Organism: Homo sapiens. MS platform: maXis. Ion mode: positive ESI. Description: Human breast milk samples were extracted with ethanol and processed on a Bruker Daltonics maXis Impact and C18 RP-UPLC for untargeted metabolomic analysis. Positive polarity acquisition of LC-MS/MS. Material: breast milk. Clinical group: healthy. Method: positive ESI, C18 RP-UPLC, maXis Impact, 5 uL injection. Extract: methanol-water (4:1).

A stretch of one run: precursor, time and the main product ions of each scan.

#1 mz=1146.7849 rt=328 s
mass/charge|Abund
136.078|11.7
183.148|27.5
197.129|27.6
198.126|11.3
203.125|14.6
204.120|10.6
211.144|13.3
226.117|100.0
227.119|14.8
228.132|11.2
268.163|12.6
280.163|11.5
283.139|14.4
298.172|11.1
309.152|14.8
310.217|18.5
323.168|13.1
339.198|11.8
353.217|12.3
354.180|24.1
410.241|11.7
422.241|14.4
436.261|34.0
440.248|14.6
452.285|9.8
453.248|15.5
473.242|10.8
493.275|13.4
507.216|16.1
511.293|15.6
533.298|10.5
572.335|14.2
598.307|13.3
624.370|11.1
1066.626|11.6
1144.651|28.6

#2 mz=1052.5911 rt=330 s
mass/charge|Abund
115.087|18.2
169.135|14.9
183.150|37.9
197.128|24.9
198.121|20.9
211.144|61.7
212.143|19.2
226.119|100.0
226.152|16.7
227.117|15.2
243.146|24.6
268.163|20.3
280.164|16.1
309.161|16.8
323.173|29.0
327.165|15.9
339.204|15.4
340.159|15.6
340.197|16.5
354.176|38.2
356.195|17.1
410.245|15.3
436.262|33.0
453.249|18.6
470.250|20.5
487.269|15.5
511.286|15.3
566.328|14.3
572.830|16.6
578.312|20.5
598.312|14.6
624.366|22.8
636.301|17.8
663.411|17.9
697.372|19.3
862.481|18.1

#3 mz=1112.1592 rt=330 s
mass/charge|Abund
115.087|16.2
120.082|14.5
169.097|16.2
169.132|19.2
170.134|12.2
183.146|37.5
195.115|12.6
197.127|17.1
198.121|16.5
200.139|14.3
207.112|13.4
211.143|34.6
226.119|100.0
227.117|12.3
268.164|16.1
299.209|19.8
318.139|12.8
323.167|24.1
324.178|14.2
339.200|18.6
367.239|12.1
380.203|14.9
410.235|17.3
436.255|24.1
453.251|27.9
465.210|20.8
473.248|16.0
480.317|27.7
511.290|27.3
535.295|12.3
549.335|13.7
566.324|23.2
588.280|13.4
671.887|15.7
683.376|12.8
911.506|21.3

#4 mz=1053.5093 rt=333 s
mass/charge|Abund
104.054|12.3
157.097|11.7
169.136|12.3
183.148|32.9
197.130|28.3
198.123|11.2
203.120|16.3
211.147|43.2
217.137|11.8
226.118|100.0
226.159|18.7
227.125|13.5
242.188|13.1
261.125|13.5
286.172|11.4
295.173|12.3
323.172|24.6
325.189|15.0
327.171|14.2
354.174|22.3
356.194|17.1
367.234|16.8
379.234|11.2
410.233|18.2
436.255|19.8
438.304|12.5
440.251|15.8
453.244|30.9
481.326|11.6
507.223|12.0
511.285|22.4
578.312|11.8
598.297|12.7
624.372|22.6
836.508|12.3
890.545|12.0

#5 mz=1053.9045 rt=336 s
mass/charge|Abund
101.070|18.7
115.085|14.1
120.082|13.3
136.074|10.3
169.135|10.3
183.148|34.9
197.128|16.9
198.127|9.1
211.145|30.7
226.118|100.0
226.158|11.1
227.113|8.8
240.097|21.9
245.127|9.6
282.183|9.8
309.151|13.1
322.175|10.9
323.176|17.9
327.162|15.3
334.196|9.4
339.204|11.4
340.160|10.6
410.238|11.3
436.253|21.0
437.221|10.2
452.293|10.2
453.243|9.3
507.221|9.1
512.301|11.2
624.375|8.8
625.375|11.5
663.388|9.1
677.395|10.9
721.413|9.5
807.417|9.0
917.450|10.2

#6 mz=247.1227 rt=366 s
mass/charge|Abund
155.033|26.9
161.066|22.8
165.039|31.1
172.960|24.8
186.995|29.3
211.102|100.0
221.109|23.7
227.089|27.8
229.108|61.2
233.112|37.6

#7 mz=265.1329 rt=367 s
mass/charge|Abund
154.943|2.2
155.036|2.6
159.032|2.2
162.100|2.4
165.017|2.8
188.914|2.3
211.099|27.5
213.106|4.4
227.883|2.3
229.112|42.5
230.110|6.2
231.119|3.6
239.118|2.7
247.121|54.4
248.129|8.1
249.107|2.8
249.152|2.3
265.132|100.0

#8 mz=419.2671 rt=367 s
mass/charge|Abund
196.910|2.4
211.100|5.0
212.101|5.1
229.114|18.2
230.114|4.5
247.121|68.0
247.306|3.7
248.123|4.3
251.114|2.2
252.128|2.5
265.132|100.0
265.232|3.6
266.134|12.7
267.135|2.7
270.136|2.3
281.175|2.1
283.147|14.6
304.119|2.9
305.989|2.5
319.961|2.8
401.255|9.0
419.268|8.4

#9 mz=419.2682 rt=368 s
mass/charge|Abund
84.965|5.5
135.973|4.0
162.947|4.0
163.910|3.4
178.974|4.0
189.040|4.3
189.062|6.9
199.895|3.7
211.100|10.5
229.071|4.9
229.111|17.8
230.114|5.0
241.071|4.0
247.120|67.1
248.126|7.1
252.897|3.7
265.132|100.0
265.920|5.0
266.131|15.8
273.099|4.3
283.082|3.7
283.140|5.7
284.147|6.7
287.007|3.6
299.210|3.7
314.980|4.2
349.170|3.7
354.889|3.5
363.983|3.8
385.287|4.0
419.265|4.3

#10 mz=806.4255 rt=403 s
mass/charge|Abund
124.080|4.6
141.068|6.0
152.068|13.8
170.079|5.6
184.076|5.8
220.037|8.5
268.059|7.3
281.106|5.4
292.842|4.9
294.071|7.3
295.079|5.2
307.183|4.7
324.081|6.1
334.711|6.9
341.304|48.1
342.311|40.1
343.232|5.9
368.157|6.4
420.992|5.1
442.158|4.8
464.316|5.6
477.234|4.6
482.320|5.5
542.320|25.6
543.325|7.9
560.336|100.0
561.335|28.9
590.351|8.3
603.086|4.5
608.362|9.9
621.645|6.9
628.141|5.2
708.363|5.5
738.919|4.6
789.867|4.6
806.425|5.2

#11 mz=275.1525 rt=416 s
mass/charge|Abund
82.985|2.8
126.999|2.7
131.034|2.6
146.995|2.5
156.931|2.4
165.105|2.4
169.054|3.5
173.044|2.2
187.109|2.1
189.044|4.2
190.957|3.1
198.970|2.4
205.074|2.1
207.049|2.5
212.987|2.3
233.104|2.2
239.134|22.3
240.142|2.9
241.161|7.4
255.141|2.0
257.142|27.8
258.146|10.2
273.139|3.4
275.152|100.0

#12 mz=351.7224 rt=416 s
mass/charge|Abund
97.995|7.5
112.990|5.4
118.922|8.2
121.101|5.6
136.929|11.3
141.999|5.6
154.935|7.5
163.152|6.4
172.953|7.2
174.985|7.0
190.962|28.0
201.178|6.8
219.195|6.3
238.164|7.5
239.132|16.2
240.134|8.2
257.142|13.5
275.154|100.0
277.163|6.5
292.004|5.0
293.163|17.7
311.170|6.6

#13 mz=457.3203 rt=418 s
mass/charge|Abund
239.132|15.6
240.134|2.9
257.142|26.4
258.145|2.8
275.153|100.0
276.155|15.3
277.186|7.1
293.163|43.2
294.165|5.0
311.175|3.9

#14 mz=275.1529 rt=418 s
mass/charge|Abund
106.088|1.8
135.106|2.1
136.931|1.5
147.039|1.7
165.009|2.9
197.104|1.6
224.101|1.9
227.175|1.6
233.108|1.6
239.134|37.8
240.138|6.0
241.169|1.5
248.135|1.3
257.144|23.7
258.143|6.0
259.193|1.4
265.132|1.8
273.136|2.4
275.152|100.0

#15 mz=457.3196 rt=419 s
mass/charge|Abund
239.134|16.6
257.142|25.6
275.153|100.0
276.157|7.9
277.186|6.6
293.163|27.1
294.164|5.0
311.172|2.9

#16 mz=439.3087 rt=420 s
mass/charge|Abund
107.085|3.1
136.014|4.1
154.939|4.7
198.995|4.7
201.197|4.1
213.099|2.9
219.972|2.9
239.131|20.2
240.134|3.8
253.250|2.8
257.145|25.7
258.147|3.4
266.283|14.0
267.282|3.5
275.153|100.0
275.278|3.4
276.157|10.0
284.295|6.2
291.134|3.4
293.161|49.4
304.158|3.2
324.229|2.8
325.030|3.7
343.952|3.2
350.208|3.4
364.255|2.7

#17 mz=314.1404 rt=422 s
mass/charge|Abund
95.050|5.2
105.034|13.9
106.074|6.9
109.067|5.1
128.961|4.3
139.985|6.4
141.023|5.9
143.974|6.4
152.058|4.6
156.977|5.1
169.095|5.4
171.051|4.8
174.983|4.1
185.027|4.3
197.032|5.9
197.072|5.3
206.923|5.0
215.994|5.4
216.029|4.6
239.132|18.5
244.988|5.0
247.137|4.1
249.103|4.3
253.087|5.2
257.142|37.9
258.147|4.3
260.125|6.4
269.081|6.9
275.154|100.0
276.158|19.1
276.922|5.4
292.124|5.1
293.169|42.0
293.222|4.1
310.133|4.4
311.172|7.0

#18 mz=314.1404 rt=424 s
mass/charge|Abund
106.034|5.9
112.991|5.2
118.923|4.8
128.971|4.8
141.000|5.7
144.965|6.3
148.958|4.4
150.996|6.5
153.029|6.6
156.976|6.2
159.038|6.9
160.079|4.7
163.044|7.0
163.918|4.9
180.037|5.2
196.964|5.0
207.037|6.8
239.133|14.0
257.140|16.2
258.141|5.6
267.066|4.9
275.151|100.0
276.165|10.8
280.238|5.1
293.162|46.8
294.159|6.9
298.155|5.1

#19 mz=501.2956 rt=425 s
mass/charge|Abund
120.967|2.3
136.929|5.2
176.990|2.3
190.963|6.8
192.956|6.0
195.001|9.8
208.971|2.7
210.972|6.8
215.995|2.5
228.980|10.0
246.992|2.8
270.928|3.6
272.920|2.2
290.935|10.6
308.946|18.4
326.959|5.2
341.304|45.3
342.308|6.7
346.962|2.6
359.248|2.1
364.972|11.1
381.298|2.8
382.296|2.8
382.984|4.1
421.200|2.1
439.212|3.7
443.250|11.2
444.257|3.7
459.216|14.1
461.263|100.0
462.266|5.9
477.227|27.6
478.229|3.5
495.240|16.7
496.245|7.6

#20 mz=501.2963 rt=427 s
mass/charge|Abund
109.104|2.5
120.966|3.6
172.952|2.6
190.964|4.5
192.960|3.3
195.003|12.0
196.005|2.3
212.986|2.8
228.979|4.1
234.907|3.1
252.923|3.9
270.948|2.1
290.937|7.1
308.943|13.1
310.315|2.8
326.955|4.1
341.304|57.7
342.307|4.9
359.243|2.4
364.975|7.7
381.286|2.7
381.315|2.2
403.190|3.6
421.197|3.3
443.254|14.5
459.227|6.2
461.213|2.5
461.262|100.0
462.267|9.4
477.229|18.7
478.239|5.4
495.239|19.5
496.238|4.2
497.245|2.7

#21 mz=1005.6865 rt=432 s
mass/charge|Abund
104.106|6.8
184.077|25.3
184.103|5.6
240.094|5.5
242.039|4.6
341.304|17.7
411.665|5.9
435.694|5.1
462.319|4.9
464.306|5.9
465.237|5.4
477.236|5.7
487.275|5.1
488.307|4.6
507.371|7.4
524.374|100.0
525.237|4.6
525.377|27.9
526.290|40.1
526.369|9.6
527.291|9.0
530.117|5.3
546.349|7.8
563.936|5.2
595.042|7.1
598.511|4.6
603.528|4.8
674.303|4.6
706.366|5.6
855.294|5.7
879.491|5.5
880.499|8.7
899.611|4.9
925.003|4.7
958.573|5.7
959.554|4.5

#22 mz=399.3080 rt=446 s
mass/charge|Abund
100.025|9.0
130.952|5.5
147.954|5.5
159.971|5.0
163.015|5.5
183.016|5.9
195.031|5.2
198.056|5.7
216.975|5.3
218.931|6.8
281.187|5.5
283.212|5.4
284.272|6.8
293.012|5.3
313.203|5.5
331.235|5.2
334.925|6.1
337.138|5.3
347.088|7.7
351.040|5.1
355.958|5.9
367.246|5.6
379.899|5.1
399.308|100.0

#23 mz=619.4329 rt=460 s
mass/charge|Abund
168.003|3.2
244.927|3.1
245.937|5.7
256.028|3.6
267.938|6.4
289.943|7.5
290.003|3.6
290.929|7.3
291.937|4.4
309.951|5.3
331.954|14.9
335.185|2.9
336.941|4.1
341.181|14.7
349.972|5.0
351.960|5.7
352.938|3.2
353.953|4.9
359.222|2.9
373.966|4.4
391.971|4.5
393.971|15.7
395.965|5.4
413.974|21.6
415.976|7.8
455.986|29.2
457.978|6.1
475.995|21.4
477.987|40.9
495.997|5.0
497.989|2.9
540.005|100.0
540.310|3.4
541.019|4.4
558.018|24.9
619.435|22.0

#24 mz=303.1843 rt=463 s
mass/charge|Abund
96.999|2.3
107.084|2.4
137.022|1.9
139.023|2.3
161.044|2.0
161.097|2.7
165.039|2.1
189.049|2.2
203.013|1.9
211.153|2.6
217.168|2.9
217.200|2.6
221.103|2.0
224.890|2.1
226.893|1.9
267.163|20.4
268.165|4.7
269.155|3.0
285.175|17.0
285.274|2.1
286.175|6.2
303.185|100.0

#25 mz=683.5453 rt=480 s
mass/charge|Abund
169.019|5.8
207.027|5.3
220.963|6.6
224.035|6.9
228.981|6.8
282.998|5.8
313.268|7.9
314.983|5.8
335.903|5.5
353.269|100.0
354.281|26.6
367.201|11.0
371.190|5.5
426.338|6.5
436.823|5.5
454.297|5.3
456.032|5.5
475.319|6.0
586.941|5.0
621.159|6.1

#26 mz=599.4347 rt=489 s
mass/charge|Abund
183.025|2.2
203.030|2.5
206.915|2.2
281.123|2.1
319.194|30.7
331.137|2.4
337.204|100.0
338.207|18.5
339.216|3.2
355.216|19.3

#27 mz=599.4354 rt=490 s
mass/charge|Abund
197.096|2.1
319.195|32.7
320.191|3.5
321.222|3.0
337.206|100.0
338.211|14.1
339.216|5.1
355.214|19.9
356.226|3.9
498.284|2.0

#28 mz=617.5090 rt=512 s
mass/charge|Abund
125.098|3.6
135.116|2.1
164.027|2.0
169.195|2.0
184.894|2.6
189.005|2.7
201.164|1.8
203.143|2.1
204.981|1.9
219.213|1.7
237.015|2.4
264.272|1.9
265.101|1.9
269.927|1.7
271.985|1.9
275.788|2.1
288.901|1.7
300.991|1.6
311.948|2.3
313.274|12.7
328.227|2.0
332.936|1.7
335.157|2.0
336.194|4.7
339.288|5.5
350.177|2.2
351.962|2.6
354.197|8.8
355.190|4.7
365.077|1.7
455.988|2.5
475.979|2.7
477.999|6.3
505.318|2.9
540.011|12.0
617.507|100.0

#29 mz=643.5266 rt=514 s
mass/charge|Abund
115.966|5.9
121.011|5.6
184.075|21.7
203.017|5.0
261.034|4.6
265.250|5.5
280.887|4.4
297.258|4.3
305.242|4.9
309.115|4.9
339.296|7.6
341.173|6.1
493.240|4.9
612.408|5.8
641.423|17.8
641.951|10.5
643.526|100.0

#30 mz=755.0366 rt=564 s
mass/charge|Abund
86.096|7.3
107.083|4.9
115.073|11.8
119.084|4.8
121.104|6.1
129.049|5.0
133.105|7.8
139.121|5.2
146.988|4.8
149.132|5.3
173.113|5.6
175.137|26.3
184.074|100.0
184.115|8.6
206.140|4.8
268.099|5.2
290.050|5.7
296.067|6.2
361.278|7.6
367.323|6.3
368.328|4.8
389.251|7.2
389.311|4.8
390.247|14.7
393.293|8.3
417.250|5.0
505.341|20.0
561.360|8.3
563.372|19.3
564.390|5.2
605.418|7.9
617.513|10.0
621.422|5.5
622.403|4.9
694.514|12.2
738.497|13.9

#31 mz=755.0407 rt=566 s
mass/charge|Abund
83.087|4.1
95.084|6.4
98.983|5.0
117.090|4.4
146.959|4.1
149.138|3.4
175.134|5.7
184.073|100.0
184.122|3.5
185.074|5.0
199.176|4.8
223.148|4.0
233.174|4.4
283.997|3.3
294.322|3.4
308.305|4.0
313.197|5.3
331.220|3.5
339.290|3.5
361.268|9.2
379.992|3.3
386.986|3.4
387.240|3.9
389.252|8.8
389.309|4.8
392.291|4.2
447.300|6.2
505.343|4.7
563.366|7.7
605.305|4.5
617.505|6.5
621.404|5.9
677.449|4.4
680.488|3.6
707.595|3.4
716.896|3.3

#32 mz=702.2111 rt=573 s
mass/charge|Abund
149.042|10.4
167.055|7.5
184.074|100.0
185.075|5.6
223.063|25.8
224.062|13.1
225.039|31.1
226.043|7.7
263.250|12.3
269.978|7.3
281.052|18.8
285.009|29.2
286.008|9.5
287.009|10.8
297.086|19.4
298.085|8.2
299.062|57.0
300.060|12.1
301.065|9.6
313.269|5.4
339.042|9.1
341.017|15.2
355.068|96.6
356.071|32.6
357.068|19.1
359.032|36.4
360.025|11.2
371.099|16.5
372.103|5.7
373.080|10.4
374.111|7.3
375.064|6.5
429.095|6.2
430.088|10.1
431.088|8.4
699.453|5.7

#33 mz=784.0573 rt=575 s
mass/charge|Abund
184.073|100.0
185.078|4.3
233.174|3.9
349.254|2.0
389.250|2.5
447.289|3.5
563.362|2.6

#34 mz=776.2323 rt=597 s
mass/charge|Abund
157.124|9.1
167.057|16.6
208.040|5.5
222.085|6.8
223.064|27.8
224.064|11.3
225.045|14.7
225.082|4.8
269.004|6.5
281.050|18.1
285.008|21.8
287.017|6.3
297.082|4.8
298.081|5.0
299.059|39.9
300.065|23.0
326.968|5.1
341.017|17.8
344.348|5.0
355.070|100.0
356.072|44.0
357.068|34.9
359.029|45.7
360.028|11.7
361.032|5.0
371.103|27.5
372.101|11.4
373.082|16.7
374.105|5.5
375.077|5.2
415.037|10.5
423.245|5.5
429.090|29.4
430.092|7.2
431.088|10.1
445.125|17.9

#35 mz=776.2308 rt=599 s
mass/charge|Abund
93.067|4.4
118.093|4.6
149.042|6.2
167.055|8.1
168.060|7.8
223.064|50.2
223.098|4.8
225.044|10.8
226.045|7.7
267.005|7.8
268.972|4.3
281.051|13.8
285.009|11.7
299.059|54.9
300.064|16.5
301.056|14.5
341.019|14.2
344.981|8.9
355.070|100.0
356.072|30.9
357.075|13.0
359.032|45.4
359.205|5.5
360.029|8.8
371.100|21.5
373.078|12.3
374.078|5.1
403.272|6.0
415.037|7.3
416.042|5.9
417.240|4.6
429.088|28.8
431.087|5.7
432.081|5.5
445.114|14.4
533.333|4.3

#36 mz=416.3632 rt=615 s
mass/charge|Abund
107.047|3.1
122.072|5.8
123.079|6.1
124.088|2.4
135.079|3.8
149.093|2.5
150.067|26.3
151.075|100.0
152.081|10.8
163.112|3.0
177.093|6.9
191.107|25.8
192.111|4.0
205.123|4.1
416.367|21.7
